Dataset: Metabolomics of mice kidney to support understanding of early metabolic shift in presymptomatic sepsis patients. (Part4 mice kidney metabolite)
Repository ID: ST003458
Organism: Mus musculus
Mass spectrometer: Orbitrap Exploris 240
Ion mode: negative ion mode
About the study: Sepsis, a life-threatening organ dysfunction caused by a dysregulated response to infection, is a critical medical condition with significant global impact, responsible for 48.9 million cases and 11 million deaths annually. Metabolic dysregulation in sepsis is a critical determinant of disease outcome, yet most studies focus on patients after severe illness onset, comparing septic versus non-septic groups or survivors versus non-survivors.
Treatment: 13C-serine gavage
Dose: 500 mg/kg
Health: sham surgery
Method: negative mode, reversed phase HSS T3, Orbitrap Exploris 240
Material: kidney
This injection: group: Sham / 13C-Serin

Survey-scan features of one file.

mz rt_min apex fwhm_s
357.961 5.30 2.0e5 3
251.104 5.30 1.4e5 3
359.958 5.30 1.3e5 2
344.183 5.30 1.3e5 3
321.985 5.30 1.2e5 2
201.889 5.30 9.0e4 24
332.014 5.30 5.7e4 3
323.981 5.30 5.0e4 3
340.005 5.31 2.8e5 3
360.062 5.31 2.8e5 3
233.097 5.31 2.3e5 4
342.002 5.31 1.9e5 3
352.030 5.31 1.1e5 3
531.222 5.31 7.3e4 3
141.868 5.31 6.1e4 28
375.982 5.31 4.0e4 2
350.034 5.32 3.0e5 3
315.065 5.32 8.1e4 3
138.907 5.32 7.7e4 26
305.036 5.32 5.2e4 3
460.995 5.32 4.0e4 3
397.061 5.34 8.9e4 2
407.933 5.34 6.3e4 3
382.993 5.34 6.0e4 2
309.109 5.35 1.4e5 3
295.094 5.35 8.6e4 3
343.210 5.35 5.7e4 3
277.083 5.35 4.0e4 3
131.035 5.36 9.2e4 3
292.130 5.36 8.1e4 3
210.885 5.36 4.9e4 26
180.900 5.37 2.7e5 26
336.859 5.37 2.4e5 26
238.858 5.37 1.3e5 12
288.145 5.37 9.0e4 3
258.916 5.37 7.4e4 26
210.867 5.37 4.0e4 14
312.095 5.38 2.5e5 3
136.910 5.38 2.3e5 26
183.848 5.38 1.9e5 21
326.830 5.38 1.5e5 12
185.845 5.38 1.3e5 20
390.954 5.38 1.2e5 3
189.858 5.38 1.2e5 26
188.093 5.38 1.1e5 3
248.887 5.38 9.8e4 20
380.082 5.38 8.9e4 3
400.983 5.38 8.6e4 3
411.012 5.38 8.0e4 3
240.855 5.38 7.7e4 12
302.066 5.38 7.1e4 3
392.951 5.38 7.0e4 3
328.828 5.38 5.3e4 12
308.864 5.38 5.3e4 26
199.007 5.38 5.2e4 4
476.776 5.38 4.0e4 12
292.167 5.39 2.0e5 3
197.890 5.39 9.9e4 26
320.886 5.39 6.5e4 26
373.221 5.39 6.0e4 3
318.798 5.39 4.2e4 5
149.887 5.40 8.3e4 13
395.157 5.40 5.2e4 3
453.786 5.40 5.0e4 26
234.924 5.41 4.5e4 24
144.067 5.43 2.3e5 3
265.119 5.43 2.0e5 3
257.819 5.43 1.1e5 25
278.960 5.43 9.8e4 3
288.989 5.43 9.6e4 3
257.914 5.43 7.7e4 26
192.993 5.43 7.4e4 26
304.908 5.43 6.0e4 3
314.937 5.43 5.7e4 3
203.886 5.43 5.4e4 8
268.931 5.43 5.0e4 3
259.816 5.43 4.8e4 24
389.984 5.43 4.4e4 3
219.845 5.44 2.9e5 25
221.842 5.44 1.9e5 25
187.861 5.44 1.8e5 21
231.871 5.44 9.8e4 26
168.836 5.44 9.4e4 26
581.269 5.44 9.1e4 3
153.900 5.44 8.2e4 28
233.096 5.44 7.5e4 3
233.861 5.44 5.3e4 25
172.868 5.45 1.8e5 26
170.833 5.45 1.5e5 26
255.822 5.45 1.1e5 26
193.877 5.45 9.2e4 21
172.830 5.45 8.1e4 26
242.852 5.45 5.0e4 25
275.880 5.45 4.9e4 26
274.141 5.45 4.5e4 2
182.897 5.46 8.5e4 26
279.099 5.46 6.1e4 3
267.848 5.46 4.9e4 24
297.827 5.46 4.7e4 19
482.790 5.46 4.6e4 21
229.874 5.47 2.7e5 26
211.918 5.47 2.3e5 24
239.903 5.47 1.6e5 27
167.928 5.47 1.2e5 24
265.851 5.47 7.3e4 25
213.915 5.47 7.3e4 25
338.859 5.47 7.1e4 26
243.890 5.47 6.2e4 23
224.895 5.47 5.2e4 24
316.801 5.47 5.2e4 12
203.906 5.47 4.6e4 26
246.965 5.47 4.3e4 24
212.882 5.47 4.1e4 12
221.947 5.48 2.8e5 26
177.957 5.48 1.4e5 26
385.032 5.50 2.0e5 2
298.984 5.50 1.3e5 5
332.964 5.50 1.0e5 4
330.022 5.50 9.2e4 2
334.960 5.50 8.5e4 5
272.125 5.51 3.1e5 3
363.050 5.51 2.1e5 4
296.987 5.51 2.1e5 4
263.026 5.51 1.7e5 3
255.045 5.51 1.4e5 3
309.013 5.51 1.2e5 4
463.983 5.51 1.1e5 4
548.133 5.51 1.1e5 3
286.177 5.51 9.8e4 3
766.039 5.51 9.2e4 3
429.978 5.51 8.3e4 3
473.988 5.51 7.0e4 3
265.023 5.51 5.7e4 3
503.152 5.51 5.7e4 3
378.008 5.51 5.4e4 3
507.163 5.51 4.7e4 3
626.148 5.51 4.5e4 3
442.173 5.52 3.2e5 3
437.144 5.52 2.6e5 3
512.156 5.52 2.6e5 3
154.089 5.52 2.5e5 3
232.931 5.52 2.5e5 6
326.060 5.52 2.4e5 3
447.177 5.52 2.3e5 3
436.135 5.52 2.0e5 3
321.001 5.52 2.0e5 3
488.178 5.52 1.9e5 3
188.941 5.52 1.8e5 7
603.107 5.52 1.7e5 3
240.109 5.52 1.6e5 3
386.040 5.52 1.5e5 4
307.986 5.52 1.5e5 3
229.937 5.52 1.3e5 6
331.030 5.52 1.2e5 3
480.145 5.52 1.2e5 3
457.146 5.52 1.1e5 3
390.150 5.52 1.1e5 3
591.106 5.52 1.1e5 3
288.091 5.52 1.0e5 3
458.152 5.52 1.0e5 3
185.947 5.52 1.0e5 6
325.014 5.52 1.0e5 3
175.942 5.52 9.5e4 7
302.080 5.52 9.1e4 3
157.931 5.52 9.0e4 7
316.057 5.52 8.4e4 3
301.989 5.52 8.2e4 3
143.952 5.52 8.0e4 7
309.984 5.52 7.6e4 3
306.028 5.52 7.2e4 3
304.078 5.52 6.7e4 3
288.157 5.52 6.1e4 3
581.151 5.52 6.0e4 3
399.171 5.52 5.6e4 3
141.936 5.52 5.4e4 6
508.009 5.52 5.4e4 3
361.071 5.52 5.4e4 3
186.934 5.52 4.9e4 8
274.062 5.52 4.7e4 3
515.164 5.52 4.7e4 3
290.057 5.52 4.6e4 3
295.999 5.52 4.5e4 3
465.954 5.52 4.4e4 3
277.060 5.53 3.1e5 3
287.089 5.53 2.4e5 3
171.116 5.53 2.1e5 3
376.011 5.53 1.6e5 3
297.122 5.53 1.3e5 3
261.146 5.53 1.2e5 3
375.138 5.53 1.0e5 3
305.989 5.53 1.0e5 3
262.018 5.53 9.8e4 3
335.043 5.53 9.1e4 3
279.057 5.53 8.3e4 3
557.155 5.53 7.4e4 3
316.188 5.53 7.2e4 3
322.998 5.53 6.1e4 3
272.047 5.53 5.3e4 3
367.027 5.53 4.3e4 3
316.017 5.53 4.1e4 5
316.038 5.54 1.2e5 3
349.868 5.54 8.2e4 83
426.089 5.55 2.5e5 2
550.110 5.55 2.4e5 2
392.128 5.55 2.0e5 3
453.170 5.55 1.9e5 3
435.111 5.55 1.8e5 3
320.173 5.55 1.7e5 3
427.096 5.55 1.7e5 3
324.133 5.55 1.5e5 3
504.105 5.55 1.4e5 2
434.122 5.55 1.4e5 3
505.113 5.55 1.0e5 3
402.149 5.55 7.1e4 3
213.124 5.55 5.3e4 7
480.127 5.55 5.3e4 3
439.127 5.55 5.1e4 3
382.098 5.55 5.1e4 2
449.095 5.55 4.7e4 3
326.130 5.55 4.3e4 3
555.192 5.56 2.9e5 3
118.993 5.56 1.5e5 121
113.989 5.56 8.4e4 9
308.007 5.56 7.0e4 3
282.007 5.56 6.6e4 3
117.056 5.56 6.3e4 3
366.131 5.56 5.6e4 2
465.938 5.56 4.6e4 3
191.020 5.56 4.3e4 7
472.095 5.56 4.0e4 3
142.944 5.56 4.0e4 6
497.063 5.57 3.1e5 3
426.072 5.57 3.0e5 3
351.005 5.57 3.0e5 3
312.951 5.57 2.0e5 4
318.010 5.57 2.0e5 3
431.076 5.57 1.9e5 3
421.043 5.57 1.8e5 3
367.960 5.57 1.5e5 4
420.035 5.57 1.5e5 3
374.049 5.57 1.5e5 3
587.007 5.57 1.5e5 3
322.980 5.57 1.3e5 4
232.059 5.57 1.3e5 3
186.077 5.57 1.2e5 3
253.968 5.57 1.2e5 3
297.939 5.57 1.1e5 4
373.209 5.57 1.1e5 3
472.076 5.57 1.0e5 3
280.041 5.57 9.7e4 4
294.030 5.57 9.7e4 3
575.006 5.57 8.4e4 3
326.992 5.57 8.4e4 4
297.978 5.57 8.1e4 3
464.045 5.57 7.6e4 3
314.948 5.57 7.2e4 3
293.939 5.57 7.0e4 3
421.927 5.57 6.8e4 3
316.963 5.57 6.5e4 3
266.012 5.57 5.4e4 3
353.020 5.57 5.2e4 4
433.072 5.57 4.5e4 3
382.063 5.57 4.4e4 3
749.940 5.57 4.4e4 3
376.045 5.57 4.3e4 3
189.940 5.57 4.2e4 7
307.967 5.57 4.1e4 3
205.035 5.57 4.0e4 3
511.108 5.58 3.1e5 3
496.055 5.58 2.5e5 3
254.976 5.58 1.8e5 4
377.989 5.58 1.5e5 4
244.130 5.58 1.5e5 3
354.999 5.58 1.2e5 4
441.045 5.58 1.0e5 3
455.932 5.58 1.0e5 4
532.032 5.58 9.5e4 3
301.933 5.58 8.5e4 3
306.999 5.58 7.7e4 4
487.052 5.58 4.9e4 3
359.193 5.58 4.5e4 3
499.959 5.58 4.1e4 3
288.937 5.59 1.9e5 4
376.981 5.59 1.8e5 3
392.035 5.59 1.8e5 3
382.006 5.59 1.7e5 3
290.934 5.59 1.4e5 4
300.962 5.59 1.2e5 3
324.913 5.59 9.3e4 4
366.953 5.59 9.1e4 4
371.977 5.59 8.6e4 3
321.972 5.59 8.3e4 3
422.987 5.59 8.1e4 4
630.866 5.59 7.7e4 3
326.911 5.59 6.7e4 3
359.230 5.59 4.6e4 3
332.992 5.59 4.2e4 4
426.929 5.59 4.2e4 5
188.986 5.61 1.0e5 3
466.242 5.61 7.8e4 3
158.908 5.61 5.4e4 10
258.146 5.62 1.6e5 3
256.955 5.62 1.1e5 61
286.177 5.62 6.0e4 3
213.873 5.62 5.4e4 12
197.890 5.63 1.0e5 11
336.018 5.63 6.5e4 3
346.047 5.63 6.3e4 3
179.936 5.63 4.3e4 12
164.836 5.64 1.8e5 52
239.903 5.64 1.6e5 12
172.830 5.64 8.9e4 48
195.811 5.64 8.2e4 12
240.855 5.64 7.6e4 12
325.989 5.64 6.7e4 3
332.183 5.64 4.1e4 3
204.897 5.64 4.0e4 11
170.833 5.65 1.6e5 13
293.114 5.65 9.0e4 3
168.836 5.66 1.0e5 49
239.053 5.66 6.4e4 5
415.231 5.66 4.4e4 3
407.230 5.66 4.3e4 3
242.852 5.66 4.2e4 10
424.057 5.67 6.8e4 3
317.125 5.67 5.2e4 3
404.000 5.67 4.0e4 3
187.109 5.69 3.1e5 3
306.008 5.69 1.3e5 3
316.036 5.69 1.2e5 3
341.984 5.69 7.1e4 3
343.981 5.69 6.2e4 3
285.107 5.69 4.5e4 3
231.871 5.71 1.0e5 12
257.819 5.71 8.4e4 12
332.183 5.71 5.3e4 3
199.805 5.71 4.6e4 12
174.829 5.71 4.4e4 12
229.874 5.72 2.7e5 12
231.135 5.72 1.5e5 3
209.834 5.72 1.1e5 11
148.879 5.72 1.0e5 12
197.808 5.72 1.0e5 12
346.162 5.72 1.0e5 3
238.875 5.72 9.7e4 11
223.902 5.72 6.5e4 11
123.878 5.72 5.5e4 11
189.870 5.72 5.0e4 11
303.913 5.72 4.8e4 11
224.895 5.72 4.7e4 11
230.843 5.72 4.5e4 10
207.837 5.73 3.3e5 11
207.931 5.73 2.0e5 12
197.902 5.73 1.8e5 11
163.847 5.73 1.4e5 11
161.850 5.73 1.3e5 11
129.867 5.73 8.8e4 11
255.822 5.73 8.4e4 32
228.846 5.73 7.6e4 11
293.885 5.73 6.2e4 5
243.890 5.73 6.0e4 11
169.925 5.73 4.8e4 11
165.844 5.73 4.5e4 11
252.916 5.73 4.4e4 12
137.899 5.74 3.1e5 12
219.845 5.74 2.7e5 12
211.918 5.74 2.4e5 11
221.842 5.74 1.6e5 12
167.928 5.74 1.4e5 12
201.889 5.74 9.5e4 13
131.035 5.74 8.5e4 3
213.915 5.74 7.9e4 11
133.907 5.74 6.8e4 12
187.873 5.74 6.7e4 11
265.851 5.74 6.4e4 12
511.793 5.74 6.4e4 13
199.899 5.74 6.2e4 12
203.886 5.74 5.8e4 8
210.885 5.74 5.3e4 12
283.856 5.74 4.6e4 5
385.162 5.75 8.5e4 3
257.913 5.75 7.5e4 12
279.905 5.75 6.1e4 5
91.912 5.75 5.3e4 11
153.913 5.75 5.0e4 12
157.899 5.75 4.8e4 12
465.787 5.75 4.7e4 12
656.714 5.75 4.5e4 10
371.266 5.75 4.4e4 3
246.965 5.75 4.0e4 11
279.135 5.76 1.2e5 4
593.311 5.78 3.0e5 3
277.119 5.78 1.3e5 4
317.020 5.79 3.3e5 3
281.099 5.79 3.1e5 3
318.029 5.79 2.8e5 3
378.945 5.79 2.5e5 3
380.942 5.79 2.0e5 3
286.091 5.79 1.9e5 3
301.026 5.79 1.6e5 3
